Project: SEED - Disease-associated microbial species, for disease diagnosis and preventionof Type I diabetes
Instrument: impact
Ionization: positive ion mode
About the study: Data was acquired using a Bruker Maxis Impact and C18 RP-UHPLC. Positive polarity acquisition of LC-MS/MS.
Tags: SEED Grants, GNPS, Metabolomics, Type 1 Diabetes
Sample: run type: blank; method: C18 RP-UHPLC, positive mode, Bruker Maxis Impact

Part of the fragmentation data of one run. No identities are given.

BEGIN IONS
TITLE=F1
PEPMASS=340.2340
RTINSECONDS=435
105.0389 7
145.0229 4
161.0722 8
163.0354 7
163.0822 5
181.0473 7
183.0853 6
189.0514 5
205.1002 5
207.0621 17
225.0744 4
227.1154 4
233.0795 15
249.1288 5
251.0908 23
277.1085 17
296.2036 3
303.1234 3
318.2208 13
318.7235 5
321.1347 8
340.2352 100
END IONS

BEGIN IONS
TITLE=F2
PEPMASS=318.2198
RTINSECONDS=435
105.0379 4
119.0047 4
139.0588 7
149.0659 8
150.0691 8
161.0722 15
163.0345 17
181.0452 12
183.0854 14
189.0511 11
205.1011 10
207.0633 34
225.0754 7
227.1142 11
233.0801 25
251.0916 45
252.0951 5
277.1077 32
295.1185 3
296.2060 12
303.1239 5
318.2201 100
END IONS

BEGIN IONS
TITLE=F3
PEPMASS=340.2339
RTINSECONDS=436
105.0390 5
139.0573 3
145.0237 3
161.0719 9
163.0349 9
163.0825 5
181.0457 6
183.0850 6
189.0514 8
205.1019 5
207.0636 18
227.1130 6
233.0799 16
249.1297 6
251.0899 28
252.0940 3
277.1090 22
303.1242 4
318.2192 13
318.7206 4
321.1354 10
340.2341 100
END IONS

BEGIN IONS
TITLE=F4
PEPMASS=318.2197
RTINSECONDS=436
105.0379 4
139.0586 4
145.0233 8
149.0663 8
150.0692 5
161.0708 11
163.0345 15
181.0457 11
183.0860 10
189.0528 10
205.1001 10
207.0622 30
225.0741 7
227.1161 10
233.0790 27
251.0914 43
275.2018 4
277.1085 27
278.1092 4
296.2062 9
296.7052 5
318.2208 100
END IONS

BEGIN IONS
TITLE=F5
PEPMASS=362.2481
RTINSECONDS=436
145.0246 3
161.0716 6
163.0349 9
181.0468 4
183.0859 4
189.0511 5
205.1000 5
207.0634 14
225.0731 2
227.1156 3
233.0799 15
249.1299 4
251.0912 22
259.0975 2
271.1372 2
277.1078 16
278.1112 2
318.2195 3
321.1372 8
340.2351 14
340.7372 6
362.2484 100
END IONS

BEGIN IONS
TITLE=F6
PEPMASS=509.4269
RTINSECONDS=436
71.0897 6
85.1059 20
89.0640 79
133.0916 100
134.0973 7
177.1203 41
221.1483 8
251.0908 10
274.1935 19
277.1068 7
289.1763 10
296.2042 12
318.2210 13
327.2151 8
333.2032 17
340.2373 7
460.3226 6
475.3257 8
475.8275 7
483.3098 11
483.8137 12
507.3528 59
END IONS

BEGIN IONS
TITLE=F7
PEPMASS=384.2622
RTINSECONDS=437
145.0247 2
161.0724 3
163.0354 4
174.0794 2
181.0451 2
183.0857 3
189.0525 5
196.0939 2
207.0623 13
225.0726 3
227.1139 4
233.0800 10
249.1286 2
251.0906 16
271.1390 2
277.1083 13
293.1560 3
321.1362 6
362.2491 12
362.7495 6
365.1626 3
384.2627 100
END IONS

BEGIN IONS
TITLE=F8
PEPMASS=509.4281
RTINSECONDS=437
71.0896 11
85.1051 18
89.0640 86
97.1057 6
133.0914 100
134.0952 8
144.0829 9
177.1192 35
207.0641 6
251.0927 8
274.1922 18
289.1749 12
296.2058 13
318.2185 8
333.2033 12
340.2333 8
375.2163 6
377.2319 6
475.3304 6
483.3117 10
483.8138 6
507.3539 37
END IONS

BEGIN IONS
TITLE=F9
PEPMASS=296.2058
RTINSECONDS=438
100.9944 7
119.0055 4
126.0512 4
137.0187 4
139.0579 7
145.0225 8
148.0631 7
161.0721 27
163.0341 19
181.0469 20
183.0866 20
189.0507 15
205.0997 20
207.0631 44
225.0740 10
233.0799 31
251.0907 51
252.0923 7
274.1920 11
277.1077 45
278.1117 4
296.2061 100
END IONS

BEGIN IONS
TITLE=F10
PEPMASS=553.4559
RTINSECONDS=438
71.0898 9
85.1049 18
89.0638 82
117.0961 8
133.0916 100
134.0955 8
177.1199 45
251.0888 6
277.1099 6
289.1758 7
296.2066 17
296.7065 7
318.2210 23
318.7227 7
340.2336 11
362.2468 7
371.2438 8
504.3549 8
519.3555 9
527.3365 11
527.8432 9
551.3810 22
END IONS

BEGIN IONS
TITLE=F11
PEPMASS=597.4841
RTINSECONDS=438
71.0900 7
85.1052 12
89.0642 59
113.1385 7
117.0958 6
133.0920 100
134.0965 5
177.1200 45
221.1489 6
274.1914 5
296.2058 7
318.2193 16
318.7226 7
340.2351 14
340.7346 6
362.2488 20
362.7499 10
384.2631 6
531.4134 9
548.3773 10
594.4205 9
595.4037 8
END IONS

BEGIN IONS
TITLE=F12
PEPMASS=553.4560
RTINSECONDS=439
71.0894 16
85.1052 23
89.0641 85
113.1375 8
127.1534 6
133.0916 100
134.0956 9
177.1198 46
221.1467 6
251.0912 7
296.2058 16
318.2215 27
318.7242 10
340.2350 16
340.7357 7
362.2504 6
371.2456 10
504.3518 8
519.3601 8
519.8583 7
550.3887 6
551.3803 20
END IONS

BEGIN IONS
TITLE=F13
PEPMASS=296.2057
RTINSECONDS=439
100.9954 5
119.0065 6
137.0172 6
139.0579 12
145.0237 13
148.0637 6
161.0722 25
163.0348 29
181.0460 20
183.0862 26
189.0528 19
205.1001 17
207.0624 46
225.0742 11
233.0793 35
234.0808 5
251.0907 51
252.0941 5
259.0959 4
274.1889 7
277.1075 41
296.2063 100
END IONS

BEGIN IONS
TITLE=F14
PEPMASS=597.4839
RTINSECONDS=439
71.0893 8
85.1054 13
89.0641 65
99.1221 7
117.0957 6
127.1537 7
133.0914 100
134.0954 9
177.1201 39
178.1245 6
221.1463 8
318.2216 15
340.2353 17
362.2492 19
362.7529 7
384.2622 10
406.2773 6
415.2728 7
531.4116 7
548.3801 8
594.4145 8
595.4119 11
END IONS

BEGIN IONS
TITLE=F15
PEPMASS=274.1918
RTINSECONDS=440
100.9954 16
119.0076 15
126.0491 12
137.0165 8
139.0570 31
145.0239 25
148.0631 14
160.0638 6
161.0717 59
163.0349 57
181.0472 36
182.0788 9
183.0852 52
189.0510 40
207.0636 96
208.0707 7
225.0735 28
233.0795 48
234.0831 7
251.0912 73
252.1783 8
274.1913 100
END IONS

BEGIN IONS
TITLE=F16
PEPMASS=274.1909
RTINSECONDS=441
100.9965 21
119.0065 21
126.0486 20
137.0167 6
139.0578 34
145.0236 31
148.0639 19
161.0719 82
163.0345 66
181.0456 43
183.0858 44
189.0522 47
205.0476 9
207.0621 88
208.0654 9
225.0731 24
233.0789 62
234.0820 8
251.0914 97
252.0946 7
252.1775 7
274.1914 100
END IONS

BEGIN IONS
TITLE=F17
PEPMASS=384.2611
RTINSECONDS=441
145.0231 3
161.0720 5
163.0346 4
181.0456 4
183.0864 6
189.0515 4
205.1008 3
207.0617 12
225.0747 4
233.0798 10
251.0910 19
252.1790 3
271.1433 4
277.1071 15
293.1548 2
303.1243 3
321.1363 6
340.2326 3
362.2487 13
362.7517 5
365.1660 3
384.2622 100
END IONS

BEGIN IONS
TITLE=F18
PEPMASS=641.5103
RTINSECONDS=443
71.0889 7
85.1053 16
89.0639 65
113.1366 7
117.0966 7
127.1527 9
133.0916 100
134.0956 8
177.1195 53
183.2189 12
325.2123 12
340.2353 21
340.7346 7
362.2469 14
362.7485 9
384.2621 15
406.2748 22
406.7784 9
575.4371 10
592.4036 9
638.4443 14
639.4371 7
END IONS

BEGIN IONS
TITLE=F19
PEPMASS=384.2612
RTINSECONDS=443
161.0716 5
163.0340 4
181.0457 4
183.0868 3
189.0517 6
205.1006 3
207.0622 13
225.0736 2
227.1161 2
233.0786 11
249.1284 3
251.0903 17
277.1074 14
293.1555 4
303.1245 3
321.1337 6
340.2341 2
362.2467 12
362.7497 6
363.2512 2
365.1637 3
384.2618 100
END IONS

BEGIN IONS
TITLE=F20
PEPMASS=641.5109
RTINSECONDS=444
85.1058 20
87.0478 8
89.0636 80
113.1378 9
117.0950 8
133.0918 100
177.1196 36
183.2190 15
221.1475 9
318.2204 7
325.2135 10
337.1196 8
340.2350 18
340.7349 8
362.2485 16
362.7508 9
384.2622 12
406.2755 13
428.2920 9
575.4375 17
592.4044 15
638.4442 10
END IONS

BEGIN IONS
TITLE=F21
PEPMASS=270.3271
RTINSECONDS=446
136.9371 11
145.9991 7
154.9491 10
172.9577 10
174.9538 21
182.9790 9
192.9656 36
200.9927 10
207.0615 8
208.9624 11
210.9765 71
226.9730 21
228.9885 100
233.0798 6
239.0449 10
244.9834 9
246.9980 12
249.0296 8
251.0893 7
257.0586 21
267.0422 15
270.3274 21
END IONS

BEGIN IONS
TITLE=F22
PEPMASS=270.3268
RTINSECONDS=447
136.9362 12
154.9484 12
161.0715 15
163.0351 10
164.9694 10
174.9536 26
183.0872 10
190.9712 12
192.9652 58
207.0628 13
208.9611 19
210.9765 77
226.9718 19
228.9874 100
239.0454 14
244.9830 13
246.9997 12
249.0321 13
251.0907 15
257.0572 31
267.0412 22
270.3260 64
END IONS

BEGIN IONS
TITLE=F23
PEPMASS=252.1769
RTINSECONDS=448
100.9960 14
113.0415 12
119.0065 25
126.0501 32
137.0179 22
139.0586 49
145.0235 41
148.0627 24
161.0721 62
163.0347 93
172.9590 15
174.9552 14
181.0457 60
189.0513 32
192.9663 29
207.0629 100
208.9606 12
210.9760 43
225.0751 21
228.9885 56
233.0805 46
252.1759 17
END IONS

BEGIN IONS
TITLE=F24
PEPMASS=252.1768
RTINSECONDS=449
100.9950 27
119.0070 18
126.0492 29
135.0527 12
136.9371 12
137.0201 11
139.0571 35
145.0228 32
148.0642 20
161.0717 75
163.0345 79
174.9536 19
181.0457 59
189.0512 35
192.9644 24
200.9901 11
207.0630 100
210.9757 47
225.0735 28
228.9882 62
233.0805 32
252.1767 18
END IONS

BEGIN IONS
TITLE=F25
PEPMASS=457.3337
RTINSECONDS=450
121.1074 1
230.1634 1
233.0769 1
252.1778 1
275.1219 2
345.2469 1
389.2701 1
399.3240 4
400.3292 1
415.2906 1
433.3033 1
441.3442 1
454.3208 1
455.3554 5
457.3342 100
END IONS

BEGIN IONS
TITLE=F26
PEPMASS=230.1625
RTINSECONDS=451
100.0331 5
100.9949 32
104.0350 5
113.0415 10
119.0056 39
124.9968 5
126.0484 24
137.0172 30
139.0555 13
145.0232 39
146.0272 5
148.0620 7
161.0188 9
163.0343 100
181.0453 68
189.0505 26
197.0187 7
205.0453 8
207.0614 74
208.0671 6
215.0287 6
225.0717 14
END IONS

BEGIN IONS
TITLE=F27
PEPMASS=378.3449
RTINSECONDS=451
71.0891 16
85.1057 33
89.0633 100
97.1058 4
98.9821 6
99.1227 8
107.0755 9
109.1049 5
117.0700 5
131.0909 5
133.0912 55
143.0885 6
145.1064 13
147.1179 7
149.0696 6
151.1033 24
157.1084 6
159.1233 18
177.0152 4
177.1205 9
195.1311 38
245.0824 5
END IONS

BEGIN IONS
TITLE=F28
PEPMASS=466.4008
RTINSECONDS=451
71.0898 17
83.0903 5
85.1055 21
87.0473 6
89.0636 100
90.0671 9
95.0897 4
97.1047 5
99.1203 5
107.0753 6
133.0909 82
134.0942 6
151.1039 5
177.1191 25
195.1322 6
230.1626 7
239.1569 9
252.1781 7
283.1876 12
296.2060 5
463.3282 8
464.3283 5
END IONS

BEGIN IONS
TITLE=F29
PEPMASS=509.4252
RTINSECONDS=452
71.0895 7
83.0900 5
85.1044 21
87.0488 7
89.0637 93
90.0665 7
117.0957 5
133.0912 100
134.0952 5
149.0661 5
177.1195 35
178.1228 5
183.2169 6
274.1917 25
283.1832 6
296.2040 22
296.7104 8
318.2216 12
327.2165 9
340.2342 5
460.3236 7
507.3405 12
END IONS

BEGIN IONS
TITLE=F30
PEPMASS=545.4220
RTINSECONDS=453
487.3783 1
503.3459 1
543.4083 2
545.4231 100
END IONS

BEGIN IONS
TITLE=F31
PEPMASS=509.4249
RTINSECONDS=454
71.0885 8
85.1041 11
89.0628 96
121.1060 5
127.1528 5
133.0913 100
149.0655 8
177.1181 34
183.2182 13
221.1488 5
251.0916 5
252.1778 10
274.1868 18
274.6961 6
283.1860 9
296.2029 23
296.7063 15
318.2192 15
318.7212 8
327.2150 15
460.3166 9
507.3302 17
END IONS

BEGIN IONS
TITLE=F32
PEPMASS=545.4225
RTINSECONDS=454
487.3786 1
503.3460 1
543.4080 3
545.4227 100
END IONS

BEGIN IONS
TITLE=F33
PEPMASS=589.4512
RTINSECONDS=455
409.3630 1
531.4069 1
547.3708 1
587.4363 2
589.4511 100
END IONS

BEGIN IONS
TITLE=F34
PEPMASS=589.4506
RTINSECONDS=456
409.3637 1
547.3718 1
551.3533 1
587.4323 3
589.4509 100
END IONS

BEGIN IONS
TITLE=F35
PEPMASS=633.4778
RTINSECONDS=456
591.4013 1
631.4601 4
633.4790 100
END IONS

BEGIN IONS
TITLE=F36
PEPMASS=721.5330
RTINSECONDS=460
365.1493 1
719.5158 2
721.5345 100
END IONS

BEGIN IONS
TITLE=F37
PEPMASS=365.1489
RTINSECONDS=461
121.1071 7
159.0015 7
177.0134 7
207.0587 13
243.1055 12
341.2105 7
362.2450 11
362.7476 8
365.1510 100
END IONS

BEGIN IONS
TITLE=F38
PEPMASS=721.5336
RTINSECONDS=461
719.5157 1
721.5341 100
END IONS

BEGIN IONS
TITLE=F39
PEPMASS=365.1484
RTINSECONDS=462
93.0716 6
95.0887 6
98.9755 6
116.9886 7
145.1056 5
159.0037 13
207.0619 6
243.1080 11
251.0908 6
333.2133 7
365.1507 100
END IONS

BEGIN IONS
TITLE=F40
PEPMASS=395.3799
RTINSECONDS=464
81.0736 26
93.0731 13
95.0895 34
105.0736 18
107.0898 22
109.1045 22
117.0746 20
119.0898 21
123.1214 18
131.0893 36
133.1055 53
145.1058 94
146.1101 16
147.1214 52
157.1067 28
159.1222 100
161.1378 24
173.1377 29
185.1382 16
199.1541 16
213.1715 16
395.3812 72
END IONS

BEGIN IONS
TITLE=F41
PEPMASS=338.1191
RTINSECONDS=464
91.0576 12
93.0742 8
95.0908 8
98.9789 100
105.0744 9
116.9901 40
131.0900 9
133.1057 11
135.0004 34
145.1064 44
147.1221 17
148.1237 8
159.0009 83
159.1215 21
171.1238 6
177.0126 75
178.0147 7
195.0271 11
219.0250 10
237.0350 9
255.2215 6
338.1181 34
END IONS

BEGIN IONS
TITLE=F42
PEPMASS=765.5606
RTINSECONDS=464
337.1163 1
762.5297 1
763.5335 1
765.5600 100
END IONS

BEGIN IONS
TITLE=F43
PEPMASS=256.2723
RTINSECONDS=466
69.0725 4
83.0887 5
88.0799 9
102.0946 12
119.0054 5
251.0906 4
252.9606 4
256.2711 100
END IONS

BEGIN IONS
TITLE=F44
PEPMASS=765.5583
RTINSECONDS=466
133.0903 1
337.1146 1
355.2928 1
762.4638 1
762.5441 1
763.5332 1
765.5593 100
END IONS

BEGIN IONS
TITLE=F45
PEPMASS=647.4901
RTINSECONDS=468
149.0676 1
270.3286 1
337.1155 23
338.1176 3
529.3747 1
629.4058 1
644.4360 2
645.4457 7
645.4728 7
645.9213 2
647.4891 100
END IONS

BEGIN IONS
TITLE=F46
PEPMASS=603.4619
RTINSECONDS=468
227.1324 1
270.3253 1
365.1466 1
505.3657 2
506.3685 1
545.4308 1
570.3871 1
570.8862 1
600.3916 1
600.4342 1
601.4437 7
603.4617 100
END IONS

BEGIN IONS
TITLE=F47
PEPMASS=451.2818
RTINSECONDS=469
89.0630 5
121.1062 2
133.0907 2
133.1057 3
163.1161 2
175.1172 2
205.1649 12
215.1501 4
229.1652 7
233.1597 14
239.1538 2
247.1782 3
383.3430 2
395.2173 7
396.2203 2
435.3404 6
436.3365 2
448.3243 4
449.2666 4
449.3054 4
449.3346 7
451.2809 100
END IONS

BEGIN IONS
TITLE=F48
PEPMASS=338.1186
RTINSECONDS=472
98.9799 46
116.9888 28
133.1058 14
158.9993 49
177.0138 53
338.1196 100
END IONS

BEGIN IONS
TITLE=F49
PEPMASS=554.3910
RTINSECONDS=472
89.0621 1
133.0917 1
177.1174 1
551.3867 2
551.8857 1
552.3751 1
554.3904 100
END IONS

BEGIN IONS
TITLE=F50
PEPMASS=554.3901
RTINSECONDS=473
551.3926 3
551.8803 1
552.3800 1
554.3901 100
END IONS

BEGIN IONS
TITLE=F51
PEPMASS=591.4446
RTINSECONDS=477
411.3749 84
412.3784 27
413.3820 4
429.3869 3
589.4470 100
591.4518 6
END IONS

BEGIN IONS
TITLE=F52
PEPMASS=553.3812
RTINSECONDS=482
549.3947 5
550.3961 100
551.3979 29
553.3816 87
END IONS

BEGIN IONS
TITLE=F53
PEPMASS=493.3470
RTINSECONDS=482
89.0635 2
133.0891 3
307.1199 2
363.1825 2
365.2031 2
383.1408 1
385.1588 3
393.1999 1
429.3496 2
439.2060 9
441.2221 10
442.2230 1
449.3178 26
450.3206 13
451.3252 2
457.3446 1
467.3311 4
468.3347 1
490.3249 1
490.3795 1
491.3466 24
493.3441 100
END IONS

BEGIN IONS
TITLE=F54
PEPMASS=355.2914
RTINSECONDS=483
95.0870 5
98.9786 15
133.1058 9
134.9998 6
159.0011 14
177.0104 7
353.2753 7
355.2944 100
END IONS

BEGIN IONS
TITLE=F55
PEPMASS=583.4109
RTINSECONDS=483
85.1046 1
89.0632 3
117.0943 1
131.0733 1
133.0894 5
177.1177 2
197.2345 1
221.1441 1
267.1675 1
371.2393 1
395.2104 1
519.2780 1
557.3310 1
559.3433 1
561.3648 1
567.4618 1
580.4012 2
580.8935 1
581.3201 2
581.3883 2
581.4132 2
583.4122 100
END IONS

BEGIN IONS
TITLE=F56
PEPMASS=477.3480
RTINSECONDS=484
89.0624 1
159.1220 1
251.0541 16
252.0565 1
307.1177 22
308.1225 3
361.2489 1
363.1824 16
364.1862 3
413.3455 1
419.2476 2
420.2536 1
474.3415 2
475.3229 8
475.3483 7
475.8175 1
477.3468 100
END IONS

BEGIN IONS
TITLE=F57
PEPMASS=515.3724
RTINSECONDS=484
101.0640 1
135.1202 1
177.1021 1
307.1181 1
397.2927 1
399.3204 1
449.3045 1
457.3635 2
458.3683 1
477.2581 1
477.3470 22
478.3481 4
479.3349 1
479.3623 2
487.3292 1
512.3973 3
513.3843 12
515.3732 100
END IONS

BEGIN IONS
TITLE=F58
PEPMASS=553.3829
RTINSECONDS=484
503.3366 3
504.3336 2
549.3975 3
550.3965 100
551.3994 27
553.3821 88
END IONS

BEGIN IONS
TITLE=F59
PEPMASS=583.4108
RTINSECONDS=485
89.0630 2
133.0890 2
177.1181 1
267.1625 1
567.4592 1
580.3995 1
580.9001 1
581.3113 1
581.3981 2
583.4106 100
END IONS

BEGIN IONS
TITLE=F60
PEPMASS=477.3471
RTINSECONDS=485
89.0611 2
107.0883 3
119.0910 2
133.0696 2
135.1237 2
145.1006 2
147.1204 4
165.0945 2
251.0538 37
307.1187 46
308.1209 9
309.1248 2
315.2395 3
325.1268 3
363.1830 39
364.1864 13
405.3246 2
419.2469 4
443.3648 4
474.3432 4
475.3417 19
477.3471 100
END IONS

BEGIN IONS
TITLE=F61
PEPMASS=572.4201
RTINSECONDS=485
117.0941 49
118.0972 16
157.1080 21
175.1355 32
233.1801 32
255.1654 19
261.1187 19
313.2047 32
331.2175 28
337.1156 14
365.1463 12
389.2614 32
393.3627 15
447.3078 25
448.3044 12
505.3523 26
506.3457 12
545.3812 17
563.4005 23
569.4144 100
569.8879 35
570.4175 54
END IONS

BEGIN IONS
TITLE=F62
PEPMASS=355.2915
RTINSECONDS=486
98.9782 12
135.0031 5
159.0023 15
171.1239 5
177.0154 7
325.2099 6
353.2764 5
355.2927 100
END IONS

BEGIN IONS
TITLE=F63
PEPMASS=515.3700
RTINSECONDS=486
283.2673 1
307.1202 2
321.2497 1
363.1903 3
397.2999 1
399.3182 2
419.2488 1
449.3047 1
471.2593 1
473.3275 1
477.3463 6
478.3514 2
479.3607 1
512.3787 5
513.3378 9
513.3873 14
515.3729 100
END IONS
